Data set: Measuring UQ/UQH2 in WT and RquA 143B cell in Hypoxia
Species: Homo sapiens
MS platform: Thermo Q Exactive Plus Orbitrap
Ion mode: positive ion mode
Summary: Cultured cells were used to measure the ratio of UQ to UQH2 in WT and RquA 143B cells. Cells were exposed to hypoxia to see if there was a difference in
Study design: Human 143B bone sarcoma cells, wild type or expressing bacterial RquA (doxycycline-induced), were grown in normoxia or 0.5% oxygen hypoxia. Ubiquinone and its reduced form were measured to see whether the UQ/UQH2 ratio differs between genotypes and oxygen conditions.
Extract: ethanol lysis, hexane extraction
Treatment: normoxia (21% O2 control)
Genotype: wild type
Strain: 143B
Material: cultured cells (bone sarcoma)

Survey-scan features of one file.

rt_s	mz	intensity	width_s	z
281	835.007	4.7e4	1	-
281	926.722	4.4e4	1	-
281	645.536	7.9e4	1	-
281	712.528	5.3e4	1	-
281	957.741	4.8e4	3	-
281	815.556	4.6e4	2	-
281	658.597	1.5e5	1	1
282	719.556	6.8e4	1	-
282	840.721	8.2e4	1	-
282	806.652	1.5e5	2	-
282	847.671	1.2e5	2	-
282	854.688	1.1e5	3	-
282	798.549	1.0e5	1	-
282	619.607	9.0e4	3	-
282	691.628	7.7e4	2	-
282	839.605	7.2e4	1	-
282	892.697	7.4e4	1	-
282	828.710	7.1e4	1	-
282	994.722	6.7e4	9	-
282	623.497	6.6e4	1	-
282	690.530	6.5e4	1	-
282	798.694	5.0e4	1	-
282	606.601	4.3e4	2	-
282	867.672	4.2e4	1	-
282	705.581	2.0e5	1	-
282	793.678	1.3e5	4	-
282	742.558	9.0e4	3	-
282	678.563	8.2e4	1	-
282	676.657	6.6e4	3	-
282	690.639	2.0e5	2	1
282	714.635	4.3e4	2	-
282	695.580	1.9e5	2	1
282	716.648	9.8e4	2	1
282	789.619	6.7e4	1	-
282	787.600	5.5e4	1	-
282	744.552	2.7e5	4	-
282	729.526	2.7e5	16	-
282	827.720	2.6e5	3	1
282	792.681	2.4e5	4	-
282	605.525	2.2e5	1	-
282	677.567	2.2e5	3	-
282	790.677	2.1e5	2	-
282	769.560	2.1e5	8	-
282	655.556	2.0e5	2	-
282	776.557	2.0e5	10	1
282	757.545	1.8e5	9	-
282	793.573	1.5e5	5	-
282	741.574	1.5e5	4	-
282	651.648	1.5e5	3	-
282	785.559	1.3e5	5	-
282	773.599	1.2e5	2	-
282	763.573	1.2e5	2	-
282	748.554	1.2e5	4	-
282	693.537	1.1e5	2	-
282	863.700	1.1e5	1	-
282	824.671	7.8e4	1	-
282	732.284	7.3e4	2	-
282	749.548	7.1e4	1	-
282	901.620	6.6e4	1	-
282	897.722	6.4e4	2	-
282	678.668	5.6e4	3	1
282	947.258	4.6e4	1	2
283	702.535	1.8e5	4	-
283	623.509	8.8e4	1	-
283	831.572	7.6e4	3	-
283	623.990	7.5e4	2	-
283	858.596	4.6e4	1	-
283	699.396	4.5e4	4	-
283	775.560	4.3e4	1	-
283	722.518	1.5e5	1	1
283	721.589	1.2e5	1	-
283	626.592	1.1e5	1	-
283	636.998	9.9e4	2	-
283	735.558	2.7e5	4	-
283	808.695	2.7e5	2	1
283	771.583	2.2e5	3	-
283	716.541	1.6e5	4	-
283	653.654	1.4e5	3	-
283	791.682	9.2e4	2	-
283	772.568	7.2e4	1	-
283	692.523	7.0e4	3	-
283	816.571	6.6e4	2	-
283	628.818	1.5e5	2	-
283	690.627	1.3e5	1	-
283	645.518	1.2e5	1	-
283	640.630	1.1e5	1	-
283	714.510	9.2e4	4	-
283	600.602	8.7e4	2	1
283	847.661	6.5e4	1	-
283	676.496	5.7e4	2	-
283	841.731	5.2e4	3	-
283	730.535	2.2e5	3	-
283	725.547	1.6e5	3	-
283	719.547	1.3e5	4	-
283	690.539	1.0e5	1	-
283	934.757	7.2e4	2	-
283	800.564	6.3e4	3	-
283	819.576	6.2e4	3	-
283	667.645	2.6e5	2	-
283	807.553	2.4e5	2	-
283	619.520	2.4e5	5	-
283	738.516	2.3e5	1	-
283	745.581	2.0e5	4	-
283	613.556	1.6e5	2	-
283	628.387	1.5e5	2	1
283	694.613	1.2e5	3	-
283	724.533	1.0e5	2	-
283	646.839	9.5e4	2	-
283	732.825	9.1e4	4	-
283	921.743	8.4e4	3	-
283	675.607	5.8e4	2	-
283	934.267	4.9e4	2	-
283	635.618	2.7e5	2	1
283	624.494	9.1e4	2	-
283	688.446	8.1e4	1	-
283	817.695	7.8e4	1	-
283	623.499	7.2e4	1	-
283	692.643	5.2e4	3	-
283	833.591	2.2e5	2	-
283	718.538	2.0e5	4	-
283	720.555	1.7e5	4	-
283	798.569	1.3e5	2	-
283	748.688	1.3e5	1	-
283	664.639	6.2e4	2	-
283	691.534	5.9e4	4	-
283	641.642	4.8e4	2	-
283	790.549	2.2e5	5	-
283	791.563	1.5e5	4	-
283	743.563	1.0e5	8	-
283	749.673	6.0e4	2	-
283	624.607	4.6e4	3	-
284	792.548	1.9e5	4	-
284	601.517	1.0e5	3	-
284	717.556	9.9e4	3	-
284	602.788	6.5e4	3	-
284	715.522	5.8e4	5	-
284	774.690	5.1e4	0	-
284	610.979	5.0e4	2	-
284	607.474	2.4e5	2	1
284	730.533	2.0e5	3	-
284	609.597	1.4e5	4	-
284	600.617	1.0e5	1	-
284	712.542	9.7e4	2	-
284	687.567	9.4e4	2	-
284	815.548	7.7e4	2	-
284	749.539	6.1e4	1	-
284	651.418	5.5e4	2	-
284	608.593	1.9e5	4	-
284	626.598	1.3e5	3	1
284	786.605	7.5e4	1	-
284	722.532	1.6e5	5	-
284	723.516	8.7e4	1	-
284	625.475	6.3e4	4	-
284	877.677	7.9e4	1	-
284	641.632	5.8e4	1	-
284	858.709	5.3e4	1	-
284	678.498	7.5e4	1	-
284	677.469	6.4e4	2	-
284	731.482	1.1e5	6	-
284	828.549	4.3e4	1	-
284	921.728	4.3e4	1	-
285	617.500	2.6e5	1	-
285	765.544	2.6e5	1	-
285	865.673	2.1e5	5	1
285	889.674	2.0e5	4	1
285	807.575	1.6e5	2	-
285	763.565	1.2e5	7	-
285	806.671	1.0e5	2	-
285	877.659	9.8e4	3	-
285	712.532	9.5e4	2	-
285	748.559	8.7e4	1	-
285	723.528	8.3e4	1	-
285	724.523	7.0e4	6	-
285	653.542	7.0e4	1	-
285	641.646	6.5e4	5	-
285	893.713	6.3e4	2	1
285	793.675	6.2e4	4	-
285	660.506	5.3e4	1	-
285	609.485	5.1e4	2	-
285	896.714	4.9e4	3	-
285	840.551	4.7e4	0	-
285	863.663	2.7e5	3	-
285	688.627	2.5e5	5	1
285	774.547	6.4e4	1	-
285	897.726	6.0e4	1	1
285	892.688	5.2e4	1	-
285	678.486	5.2e4	1	-
285	660.569	4.3e4	1	-
285	685.553	1.9e5	1	1
285	633.474	1.7e5	1	-
285	640.639	1.4e5	7	-
285	632.543	1.4e5	5	-
285	631.563	1.3e5	1	-
285	879.627	9.6e4	1	-
285	653.553	7.3e4	1	-
285	905.636	7.3e4	2	1
285	721.525	1.0e5	2	-
285	996.731	8.8e4	8	-
285	699.547	1.4e5	2	1
286	651.551	1.8e5	3	1
